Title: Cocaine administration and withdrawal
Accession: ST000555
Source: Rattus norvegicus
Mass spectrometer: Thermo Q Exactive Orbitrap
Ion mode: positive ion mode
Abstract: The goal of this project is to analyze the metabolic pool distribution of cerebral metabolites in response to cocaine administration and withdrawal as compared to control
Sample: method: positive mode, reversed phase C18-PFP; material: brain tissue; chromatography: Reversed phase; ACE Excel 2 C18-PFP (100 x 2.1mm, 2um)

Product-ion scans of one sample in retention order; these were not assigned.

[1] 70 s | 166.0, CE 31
148.9/1000

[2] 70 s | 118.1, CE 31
72.1/1000

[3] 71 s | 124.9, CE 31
55.1/32
68.0/134
69.1/97
79.1/46
81.1/94
82.1/40
83.1/45
96.1/105
97.1/290
106.1/104
107.1/1000
108.2/55
125.2/54

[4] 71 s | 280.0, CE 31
262.2/1000

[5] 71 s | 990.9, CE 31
324.6/135
486.4/913
648.9/633
809.3/324
811.2/1000
826.0/407
828.4/599
867.2/658
974.0/369

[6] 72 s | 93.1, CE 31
57.1/77
75.2/1000

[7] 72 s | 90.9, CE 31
62.1/77
72.2/1000
73.1/197

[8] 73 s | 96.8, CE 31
55.1/344
67.0/76
68.1/174
69.1/1000
79.2/623
81.3/81

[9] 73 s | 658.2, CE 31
325.1/133
402.3/520
410.6/500
475.3/172
486.5/104
497.4/96
556.9/381
558.4/302
568.0/1000
576.4/509
605.8/267
608.2/391
609.3/123
613.5/86
622.6/389
637.4/151
639.6/77
640.3/104
641.4/811
647.6/264

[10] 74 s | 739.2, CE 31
240.2/184
412.3/183
416.4/46
496.8/377
512.8/57
529.9/177
558.4/166
567.3/325
576.2/1000
577.2/143
640.5/205
647.9/287
654.3/263
703.1/172
720.1/166
721.4/144

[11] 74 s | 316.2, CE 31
137.1/1000
154.1/935
298.1/138

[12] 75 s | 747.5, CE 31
386.4/232
416.4/349
423.3/363
483.4/478
490.0/209
510.2/222
575.0/1000
585.5/349
674.6/221
704.2/198
715.1/761
730.4/128
736.7/789

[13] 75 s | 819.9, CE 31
408.2/185
409.7/651
436.1/39
546.0/328
565.8/282
575.3/166
595.4/561
654.1/707
657.4/149
665.1/162
677.2/234
683.6/135
718.5/375
727.7/305
728.9/950
729.8/1000
737.5/140
739.0/239
758.3/535

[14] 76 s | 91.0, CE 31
59.3/113
61.0/131
62.4/164
72.0/1000
73.2/100
74.4/131

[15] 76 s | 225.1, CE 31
208.2/1000

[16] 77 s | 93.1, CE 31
57.2/112
75.1/1000

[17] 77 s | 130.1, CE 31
84.0/1000

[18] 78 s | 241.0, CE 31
84.1/211
98.1/36
128.1/315
144.1/147
168.1/37
196.1/1000
197.2/99
213.2/44
223.1/43
224.0/40
241.2/50

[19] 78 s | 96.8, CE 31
55.2/855
67.2/116
68.0/34
69.2/801
79.1/1000
81.3/63
97.0/34

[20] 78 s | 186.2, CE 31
140.1/148
169.1/1000

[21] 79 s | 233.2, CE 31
86.1/102
104.1/1000
170.1/65
187.1/36
197.1/35
215.2/98
216.1/873

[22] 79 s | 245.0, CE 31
113.2/1000

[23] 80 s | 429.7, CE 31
137.1/36
140.6/49
152.2/92
162.1/134
169.2/153
185.2/95
186.2/1000
223.1/98
238.9/55
245.3/36
251.1/63
256.3/40
283.3/44
294.0/42
319.9/46
327.2/36
340.1/50
341.1/466
342.3/129
346.5/41
353.2/56
354.6/68
355.3/81
364.1/47
365.5/86
369.4/77
371.3/99
372.3/64
374.9/41
385.9/90
388.3/62
400.1/40
405.5/47
412.4/150
413.1/299
421.3/305

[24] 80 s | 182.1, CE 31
136.2/239
165.1/1000

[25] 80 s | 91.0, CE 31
59.4/41
61.7/194
72.0/1000
73.1/375

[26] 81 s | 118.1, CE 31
72.1/167
76.2/39
100.1/1000

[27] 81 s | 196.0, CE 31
164.0/37
178.0/1000
179.1/65
196.0/322

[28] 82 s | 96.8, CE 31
55.2/405
69.2/846
79.2/1000
97.1/83

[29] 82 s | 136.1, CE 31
89.1/43
107.1/37
119.0/1000

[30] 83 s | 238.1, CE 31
178.1/46
192.1/96
194.1/261
220.1/1000
221.1/98

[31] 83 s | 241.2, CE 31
84.2/210
98.2/34
128.1/294
144.1/157
168.1/40
196.1/1000
197.2/118
213.1/65
222.0/127
223.1/32
241.1/57

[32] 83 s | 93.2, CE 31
57.1/112
75.1/1000

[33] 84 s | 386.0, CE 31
134.1/69
250.1/1000

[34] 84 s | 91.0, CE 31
59.3/42
62.2/140
72.1/930
73.1/1000

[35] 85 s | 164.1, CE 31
89.1/122
107.0/390
108.2/39
118.0/213
119.1/35
121.1/31
131.9/1000
133.2/67
133.9/592
135.0/58
137.1/90
145.0/96
146.0/80
147.0/81
149.3/39
150.1/46
164.2/37

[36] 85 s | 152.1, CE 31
89.1/37
107.1/268
108.2/33
109.2/59
123.1/261
124.1/48
133.1/90
135.0/1000

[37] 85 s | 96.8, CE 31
55.1/393
66.2/40
68.1/48
69.2/1000
79.2/712
81.3/39

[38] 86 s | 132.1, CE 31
86.1/1000

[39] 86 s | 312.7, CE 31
101.2/44
127.1/612
128.2/55
132.2/87
145.1/222
173.0/869
174.0/45
205.0/41
220.3/63
249.2/84
267.1/43
279.2/83
281.6/45
285.5/55
287.7/330
291.3/191
293.6/453
294.9/282
295.7/38
296.9/95
297.6/30
300.9/1000
303.9/32
306.6/102

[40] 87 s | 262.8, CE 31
132.1/1000
173.0/254
174.1/95
185.2/32
187.1/192
213.0/32
216.1/121
217.1/128
230.8/494
244.0/244
245.1/164
248.4/38
249.1/76
